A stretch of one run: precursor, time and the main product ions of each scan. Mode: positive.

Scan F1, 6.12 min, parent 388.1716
(355.187 999); (149.021 975); (262.875 737); (244.088 726); (325.257 714); (348.876 714); (142.077 690); (206.120 690); (155.084 642); (239.152 630); (151.905 619); (261.123 619); (352.218 607); (167.033 595); (221.104 595); (358.198 583); (214.125 559); (314.213 559); (307.227 547); (298.181 535); (339.190 535); (312.055 523); (317.217 523); (321.894 523); (139.039 512); (385.307 512); (205.076 500); (349.665 500); (385.236 488); (286.077 476); (147.047 464); (166.085 464); (137.136 452); (356.187 452); (105.068 440); (312.142 440)

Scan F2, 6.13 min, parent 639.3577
(358.273 999); (358.210 466); (353.168 346); (226.093 336); (301.132 283); (637.349 264); (322.237 259); (215.131 250); (491.238 250); (561.374 250); (606.093 240); (359.281 230); (387.234 230); (226.953 226); (316.215 216); (355.199 216); (171.063 211); (394.072 211); (559.283 211); (177.060 202); (260.159 202); (278.174 202); (590.192 202); (156.072 197); (454.192 197); (281.139 192); (307.222 192); (331.227 192); (354.165 192); (554.316 192); (200.100 182); (288.921 182); (350.186 182); (366.138 182); (482.327 182); (556.511 178)

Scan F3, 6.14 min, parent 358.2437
(149.132 999); (301.145 947); (191.070 639); (312.149 441); (191.045 411); (316.290 397); (259.123 375); (356.228 367); (195.117 360); (131.088 353); (227.132 353); (291.171 338); (338.267 338); (117.068 331); (168.089 331); (170.156 331); (356.198 331); (356.273 323); (305.294 316); (344.217 316); (217.158 308); (265.238 308); (341.204 308); (296.296 301); (301.061 301); (121.029 294); (144.097 286); (150.061 286); (202.050 286); (213.160 286); (317.171 286); (145.104 272); (191.100 272); (300.195 272); (216.139 264); (300.223 264)

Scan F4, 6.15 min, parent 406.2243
(346.234 999); (353.133 571); (404.234 571); (189.119 491); (164.066 464); (381.116 455); (126.950 446); (194.087 446); (336.246 437); (343.214 437); (179.065 419); (250.120 419); (359.208 419); (296.988 401); (143.094 383); (227.061 383); (345.041 383); (343.147 374); (200.078 366); (267.046 366); (320.215 366); (184.048 357); (304.193 357); (359.144 357); (227.126 348); (327.206 348); (360.661 348); (337.170 339); (367.231 339); (348.241 330); (364.161 330); (366.252 330); (184.975 321); (327.793 321); (340.918 321); (344.258 321)

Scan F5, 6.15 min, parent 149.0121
(135.104 999); (134.098 345); (120.083 268); (136.112 170); (111.021 147); (101.959 126); (130.029 118); (141.139 118); (120.988 113); (116.112 111); (107.075 106); (119.072 106); (93.921 95); (106.957 90)

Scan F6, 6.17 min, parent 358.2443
(301.143 999); (356.188 601); (273.190 502); (192.077 492); (288.918 487); (356.177 382); (191.064 356); (319.205 350); (325.754 330); (227.109 309); (325.075 298); (345.093 298); (240.277 293); (191.108 288); (220.936 277); (305.684 277); (317.200 272); (298.333 267); (225.137 262); (341.209 262); (354.147 262); (148.113 256); (198.062 256); (356.093 256); (235.139 251); (291.161 251); (325.183 251); (190.122 246); (252.964 241); (259.133 241); (133.098 235); (343.819 235); (180.070 230); (261.094 230); (293.733 230); (318.193 230)

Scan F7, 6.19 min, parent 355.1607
(54.921 999); (159.117 950); (335.193 935); (165.049 886); (204.148 870); (335.226 854); (117.074 822); (129.051 822); (334.194 822); (122.091 757); (143.082 741); (97.046 709); (243.305 709); (255.314 709); (177.074 693); (181.057 693); (316.159 693); (322.287 693); (191.061 677); (169.101 661); (314.114 661); (185.130 644); (208.119 644); (301.178 644); (331.300 644); (352.248 644); (191.015 628); (340.896 628); (353.231 628); (315.161 612); (319.262 612); (353.167 596); (167.092 580); (198.141 580); (247.138 580); (353.294 580)

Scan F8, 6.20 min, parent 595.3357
(358.271 999); (484.042 479); (375.266 413); (190.133 386); (552.969 353); (169.107 346); (177.114 346); (243.123 340); (524.299 340); (317.140 333); (538.413 333); (307.196 320); (321.156 313); (535.315 306); (227.124 300); (269.186 300); (355.206 300); (258.109 293); (531.327 293); (548.351 293); (406.267 286); (521.177 286); (570.852 286); (230.132 280); (442.837 280); (450.279 280); (330.254 273); (386.996 273); (320.219 266); (338.180 266); (553.175 266); (237.108 260); (273.095 260); (408.009 260); (461.010 260); (149.023 253)

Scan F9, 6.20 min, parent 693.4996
(358.272 999); (359.276 254); (359.137 219); (360.140 79); (361.135 76); (360.276 50); (418.255 31); (388.184 30); (355.190 27); (359.221 27); (420.228 27); (362.146 24); (174.142 23); (406.249 23); (331.218 22); (419.184 21)

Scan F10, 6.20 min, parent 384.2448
(324.253 999); (325.255 241); (144.102 188); (326.263 125); (219.171 122); (307.221 93); (121.104 89); (175.015 85); (111.118 75); (251.224 70); (278.215 69); (93.069 67); (250.218 66); (177.050 63); (254.161 63); (135.121 61); (181.162 61); (187.114 61); (307.189 61); (323.270 61); (151.060 60); (163.147 60); (382.232 60); (105.067 59); (165.056 59); (263.178 59); (125.103 58); (220.178 58); (273.144 58); (325.693 58); (121.069 57); (222.185 57); (253.159 57); (173.101 55); (235.102 55); (119.091 54)

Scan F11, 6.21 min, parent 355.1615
(338.267 999); (353.185 770); (185.130 643); (169.105 500); (130.097 482); (191.067 474); (316.194 449); (107.089 440); (308.267 440); (140.066 423); (155.072 415); (181.930 415); (307.231 415); (310.041 406); (161.131 398); (324.265 398); (325.155 398); (337.222 389); (209.121 381); (291.161 381); (316.124 381); (351.229 381); (137.134 372); (159.122 372); (183.114 372); (209.050 372); (301.134 372); (224.031 356); (273.920 356); (277.226 356); (269.158 347); (301.179 347); (312.100 347); (172.118 339); (261.190 339); (329.734 339)

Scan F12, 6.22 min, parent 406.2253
(346.234 999); (347.244 210); (144.104 146); (205.983 138); (356.108 138); (363.110 133); (129.053 130); (163.152 123); (306.178 123); (107.080 120); (224.982 120); (381.167 120); (157.103 117); (159.114 115); (329.228 112); (373.430 112); (404.240 112); (181.126 105); (238.197 105); (256.071 105); (331.230 105); (345.184 105); (98.111 102); (125.095 102); (331.162 102); (210.231 100); (344.173 100); (168.073 97); (182.164 95); (305.170 95); (345.777 95); (242.924 92); (320.166 92); (326.250 92); (333.222 89); (348.256 89)

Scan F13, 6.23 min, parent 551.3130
(177.095 999); (419.928 783); (355.186 764); (422.927 636); (187.146 588); (294.095 588); (308.900 538); (205.998 500); (297.242 500); (542.349 500); (530.378 490); (118.088 480); (301.155 470); (341.205 470); (548.062 470); (206.989 460); (548.311 460); (91.052 450); (534.289 450); (147.043 441); (540.284 441); (169.094 431); (217.111 431); (548.212 431); (155.075 421); (286.926 421); (304.183 421); (191.144 411); (297.160 411); (509.740 411); (527.363 411); (537.227 411); (401.238 402); (204.948 392); (407.246 392); (94.066 382)

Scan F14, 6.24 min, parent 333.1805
(331.224 999); (135.118 285); (301.177 219); (247.168 213); (180.174 189); (121.106 154); (167.070 139); (183.062 131); (109.102 124); (144.108 124); (107.084 123); (229.159 119); (181.157 102); (168.078 90); (157.105 88); (123.122 84); (315.193 84); (162.099 79); (179.142 76); (211.097 75); (263.229 75); (279.201 75); (165.093 74); (245.151 74); (285.220 74); (105.071 71); (108.091 71); (149.093 71); (203.137 71); (243.183 71); (139.036 70); (145.101 70); (151.114 70); (252.142 70); (317.657 70); (133.103 68)

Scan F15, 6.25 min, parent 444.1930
(223.099 999); (346.252 856); (167.086 778); (375.146 726); (383.228 726); (275.103 701); (328.153 701); (405.713 701); (441.264 701); (258.116 674); (295.252 674); (420.187 674); (326.217 649); (396.212 649); (107.086 636); (399.231 636); (131.093 623); (331.130 597); (425.357 597); (123.117 571); (406.259 571); (185.097 558); (308.145 545); (224.010 532); (296.159 532); (147.120 519); (190.130 519); (384.214 519); (436.246 519); (280.132 506); (346.695 506); (356.190 493); (380.235 493); (242.115 480); (261.264 480); (307.220 480)

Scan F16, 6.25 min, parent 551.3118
(331.173 999); (177.096 926); (259.002 767); (111.044 707); (358.221 658); (420.142 658); (418.243 597); (478.394 597); (509.183 585); (156.102 573); (478.255 573); (505.758 573); (511.227 560); (229.074 548); (318.125 548); (421.916 548); (452.984 548); (473.078 548); (188.070 536); (422.944 536); (171.065 524); (254.136 524); (482.332 524); (536.978 524); (549.392 524); (271.148 512); (272.128 512); (381.194 500); (393.934 500); (401.273 500); (291.123 487); (347.147 487); (475.084 487); (493.136 475); (168.014 463); (201.157 463)

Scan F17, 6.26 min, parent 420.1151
(418.257 999); (358.236 288); (341.209 186); (336.254 162); (390.216 133); (137.094 82); (337.249 78); (355.187 75); (197.076 64); (280.232 60); (402.213 56); (342.213 55); (359.242 54); (165.167 53); (372.208 53); (339.196 51); (345.706 48); (304.051 47); (384.166 44); (117.074 40); (216.095 39); (284.012 38); (134.059 35); (123.117 35); (336.309 34); (135.121 34); (162.985 34); (111.078 33); (149.020 33); (343.269 33); (257.876 32); (98.095 32); (109.099 32); (214.103 32); (343.215 32); (114.051 31)

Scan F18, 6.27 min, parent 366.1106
(169.040 999); (145.103 818); (105.070 557); (171.040 342); (181.078 231); (141.047 226); (114.018 205); (170.046 165); (117.070 163); (113.015 151); (186.069 145); (92.055 140); (106.074 140); (91.065 138); (127.031 131); (118.073 117); (90.978 112); (123.084 112); (89.060 98); (66.921 96); (143.042 96); (115.053 95); (172.039 95); (198.104 95); (168.076 93); (242.112 93); (309.207 93); (119.072 91); (133.107 91); (142.053 91); (187.094 91); (321.028 91); (103.055 89); (322.212 89); (363.163 89); (141.094 88)

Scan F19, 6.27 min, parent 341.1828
(339.193 999); (173.135 211); (283.087 131); (323.234 131); (255.142 123); (105.068 118); (276.068 118); (273.196 115); (246.137 112); (315.236 112); (143.027 109); (234.776 107); (106.037 104); (149.098 104); (149.132 104); (207.178 104); (251.176 104); (237.138 99); (339.307 99); (165.074 96); (339.239 85)

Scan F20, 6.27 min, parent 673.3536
(355.188 999); (356.190 274); (341.207 242); (342.212 95); (339.193 91); (358.272 51); (357.188 34); (422.148 32); (210.973 32); (353.174 25); (359.262 25); (343.204 25); (123.082 24); (358.204 24); (359.144 24); (199.077 22); (655.442 22); (153.052 21); (158.961 21); (354.162 21); (132.081 21); (276.336 21); (345.307 21); (576.293 21); (337.181 20); (355.689 20); (359.223 20)

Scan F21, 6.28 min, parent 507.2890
(421.224 999); (131.079 789); (481.253 777); (166.098 740); (91.052 641); (486.154 629); (162.059 617); (381.186 617); (309.298 604); (432.341 567); (505.328 555); (155.075 542); (311.222 542); (386.092 542); (469.226 542); (504.359 542); (173.080 518); (243.112 518); (430.069 518); (95.086 506); (371.207 506); (448.233 506); (264.044 493); (497.812 493); (505.195 493); (203.072 481); (370.054 469); (423.153 469); (489.273 469); (505.230 469); (164.107 444); (205.059 444); (414.326 444); (467.280 444); (493.061 444); (420.145 432)

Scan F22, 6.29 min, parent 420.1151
(418.256 999); (341.210 568); (358.236 279); (342.212 251); (336.253 169); (144.098 167); (330.122 137); (390.220 132); (142.087 101); (359.229 90); (384.164 74); (95.090 71); (294.057 70); (399.279 68); (105.068 67); (263.226 67); (405.212 64); (382.161 62); (198.076 61); (377.188 60); (193.165 59); (355.182 59); (404.212 59); (403.165 58); (208.144 56); (103.055 54); (131.088 54); (144.071 54); (362.280 54); (374.830 54); (173.051 53); (382.309 53); (98.099 52); (284.760 52); (336.304 52); (349.040 52)

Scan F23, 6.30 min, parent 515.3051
(402.264 999); (513.313 149); (371.238 114); (452.671 97); (501.307 97); (241.162 95); (340.205 95); (504.122 92); (276.195 90); (454.098 90); (123.111 88); (316.199 88); (453.196 88); (190.086 86); (512.208 86); (283.033 84); (290.116 84); (488.798 82); (127.069 80); (317.161 78); (429.173 78); (179.126 76); (187.912 76); (376.979 74); (425.099 74); (469.265 74); (217.117 72); (512.123 72); (512.253 72); (220.100 71); (403.261 71); (512.328 71); (277.196 69); (289.923 69); (187.026 67); (292.132 67)

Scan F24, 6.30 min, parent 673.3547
(355.189 999); (341.209 246); (356.190 215); (357.203 65); (342.214 54); (422.145 34); (119.089 33); (359.232 33); (222.106 32); (359.197 31); (358.262 31); (296.179 30); (279.078 29); (628.784 29); (400.254 29); (580.738 29); (248.098 28); (292.173 28); (358.195 28); (381.147 28); (420.140 28); (164.068 27); (183.099 27); (356.262 27); (499.220 27); (214.994 26); (331.191 26); (357.179 26); (669.477 26); (182.080 26); (291.195 26); (339.192 26); (356.915 26); (362.140 26); (671.426 26); (293.245 25)

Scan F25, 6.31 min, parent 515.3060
(402.261 999); (403.265 415); (384.223 142); (196.132 124); (149.099 122); (276.192 122); (391.123 118); (395.206 109); (513.329 105); (513.361 105); (390.274 103); (404.264 103); (485.280 103); (512.312 103); (216.057 99); (345.162 99); (189.960 97); (384.166 97); (81.040 95); (337.265 95); (383.071 95); (502.113 93); (264.101 87); (350.204 85); (480.776 85); (485.350 85); (360.177 83); (382.067 83); (401.225 80); (480.318 80); (513.181 80); (513.288 80); (105.068 78); (133.089 78); (169.098 76); (377.168 74)

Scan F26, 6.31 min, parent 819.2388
(420.147 999); (422.143 596); (421.150 211); (423.147 115); (424.140 90); (418.254 34); (420.226 32)

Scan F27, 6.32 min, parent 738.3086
(420.147 999); (422.143 693); (421.150 261); (423.145 118); (424.141 94); (341.207 50); (418.255 48); (420.225 24); (358.235 21)

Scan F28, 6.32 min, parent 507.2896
(420.145 999); (505.320 640); (203.108 601); (424.145 585); (381.186 531); (246.871 500); (478.245 460); (216.100 445); (486.091 445); (394.419 421); (184.113 414); (153.049 406); (463.288 406); (504.394 406); (162.100 398); (230.086 398); (108.083 382); (191.108 382); (223.177 375); (309.112 375); (357.103 375); (448.248 367); (495.156 367); (446.675 359); (105.068 351); (127.037 351); (215.098 351); (132.990 343); (133.098 343); (142.060 343); (364.882 343); (383.173 343); (423.150 343); (436.275 336); (487.338 328); (171.115 320)

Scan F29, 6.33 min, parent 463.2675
(377.192 999); (147.052 689); (173.143 666); (127.038 654); (337.167 620); (448.127 585); (84.958 574); (215.084 574); (376.225 551); (241.011 540); (310.166 540); (145.087 517); (217.204 494); (228.024 482); (404.183 482); (461.292 482); (194.930 471); (265.189 471); (364.179 471); (381.243 471); (419.179 471); (78.917 459); (144.956 459); (333.112 459); (420.218 459); (421.230 459); (210.106 448); (221.054 448); (293.081 448); (384.264 448); (415.274 448); (442.128 448); (215.104 436); (401.269 436); (155.067 425); (188.064 425)

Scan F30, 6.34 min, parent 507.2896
(161.097 999); (203.106 733); (422.144 353); (372.081 337); (110.038 315); (421.221 288); (372.672 282); (332.698 271); (251.207 261); (320.663 261); (495.360 261); (111.041 255); (331.951 255); (113.026 250); (499.273 250); (386.162 244); (136.077 239); (155.069 239); (220.126 239); (417.242 239); (438.117 239); (460.270 239); (505.327 239); (127.038 233); (148.079 233); (204.109 233); (315.176 233); (450.539 233); (142.062 228); (195.069 228); (217.032 228); (228.204 228); (246.221 228); (486.113 228); (381.182 223); (214.113 217)

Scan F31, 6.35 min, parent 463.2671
(377.199 999); (158.019 805); (199.090 763); (421.216 763); (383.247 721); (226.036 708); (187.116 680); (280.058 652); (317.125 652); (386.201 624); (323.091 611); (325.186 611); (442.191 611); (383.278 597); (191.064 583); (243.116 583); (460.394 583); (253.112 569); (424.098 569); (183.099 555); (386.232 555); (355.192 541); (439.188 541); (235.032 527); (391.210 527); (435.070 527); (447.264 527); (170.137 513); (430.848 513); (143.089 500); (365.137 500); (430.055 500); (444.139 500); (444.344 500); (265.192 486); (461.282 486)

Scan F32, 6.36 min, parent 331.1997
(197.079 999); (264.153 469); (329.171 434); (149.132 425); (296.189 400); (181.080 355); (188.067 350); (328.710 330); (158.112 300); (205.084 280); (239.014 280)

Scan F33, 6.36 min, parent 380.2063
(219.175 999); (220.178 209); (201.167 143); (133.101 137); (341.209 109); (131.087 99); (159.117 86); (139.109 84); (135.117 73); (339.186 73); (236.202 61); (177.074 57); (221.188 57); (202.159 55); (361.272 55); (121.105 54); (163.119 52); (337.203 50); (97.101 48); (125.097 48); (150.100 46); (161.138 46); (145.157 45); (183.108 45); (215.105 45); (331.231 44); (351.218 44); (136.110 42); (280.242 42); (300.159 42); (147.120 41); (191.184 41); (260.141 41); (104.885 41); (123.080 41); (337.159 41)

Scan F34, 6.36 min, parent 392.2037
(331.222 999); (381.667 922); (367.151 861); (134.084 815); (150.025 784); (167.038 769); (285.690 769); (149.031 753); (174.097 753); (137.133 722); (267.198 692); (227.070 661); (331.165 661); (356.273 661); (207.012 646); (111.042 630); (182.048 630); (209.058 630); (332.224 599); (353.234 599); (316.081 584); (366.202 584); (105.070 569); (171.011 569); (214.090 554); (289.141 554); (371.855 554); (151.072 538); (334.234 492); (319.217 369)

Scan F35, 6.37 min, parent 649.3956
(331.223 999); (334.235 971); (341.209 640); (335.237 244); (332.229 221); (342.214 132); (336.241 46); (331.944 43); (295.208 38); (343.231 38); (334.319 37); (345.048 36); (647.347 36); (193.102 36); (289.134 35); (550.953 34); (339.250 34); (151.092 32); (331.180 32); (214.122 32); (343.194 32); (220.939 31); (269.046 31); (131.083 30); (245.139 30); (317.168 30); (464.952 29); (647.472 29); (136.926 28); (240.153 28); (337.148 28); (173.091 28); (221.131 28); (333.231 28); (370.081 28); (373.199 28)

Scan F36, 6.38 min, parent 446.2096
(410.269 999); (168.080 893); (223.101 743); (161.095 610); (175.141 575); (291.066 539)

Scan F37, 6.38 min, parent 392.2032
(334.236 999); (331.229 783); (149.020 772); (390.220 762); (197.072 649); (131.074 628); (325.965 628); (161.131 546); (256.902 546); (255.253 505); (371.215 505); (128.119 484); (328.715 484); (206.023 453); (375.196 453); (299.238 422); (332.220 422); (386.729 422); (163.112 412); (295.153 412); (317.146 412); (351.162 412); (138.067 402); (211.004 402); (252.091 402); (91.055 392); (215.040 392); (154.176 381); (277.140 381); (301.103 371); (232.136 361); (315.264 361); (345.196 361); (373.268 361); (385.243 350); (390.266 350)

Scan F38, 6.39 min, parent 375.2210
(334.234 999); (373.253 831); (217.116 327); (216.135 255); (258.186 227); (159.044 168); (372.249 168); (232.137 159); (310.903 154); (140.116 148); (190.097 145); (255.085 145); (372.339 145); (263.165 143); (187.059 140); (109.101 137); (218.118 134); (314.142 129); (364.670 129); (245.074 126); (355.166 126); (103.055 123); (123.084 123); (214.134 123); (229.230 120); (331.231 120); (269.088 118); (365.856 118); (219.124 115); (307.167 115); (349.133 115); (120.085 112); (234.145 112); (334.294 109); (333.225 106); (107.082 103)

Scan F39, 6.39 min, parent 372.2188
(370.251 999); (215.119 247); (214.135 200); (216.131 174); (232.146 145); (334.234 116); (234.141 94); (233.151 79); (217.117 71); (331.228 58); (159.058 55); (122.098 50); (123.080 45); (95.086 41); (157.138 40); (332.234 40); (141.044 35); (139.168 29); (103.047 28); (106.074 28); (276.200 28); (143.041 27); (105.067 26); (156.142 26); (303.933 26); (91.057 25); (232.052 25); (365.111 25); (96.082 25); (277.143 25); (297.159 25); (327.731 24); (114.090 23); (117.048 23); (91.012 23); (147.900 23)

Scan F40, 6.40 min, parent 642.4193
(334.236 999); (331.224 723); (335.239 230); (332.229 204); (640.404 46); (639.407 39); (333.232 26); (336.238 25); (375.255 21)

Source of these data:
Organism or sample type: Cyanobacteria
Mass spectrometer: maXis
Preparation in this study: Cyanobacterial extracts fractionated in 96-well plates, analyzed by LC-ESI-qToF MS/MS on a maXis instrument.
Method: LC-ESI-qToF MS/MS, maXis
Dataset: Cyanobacteria
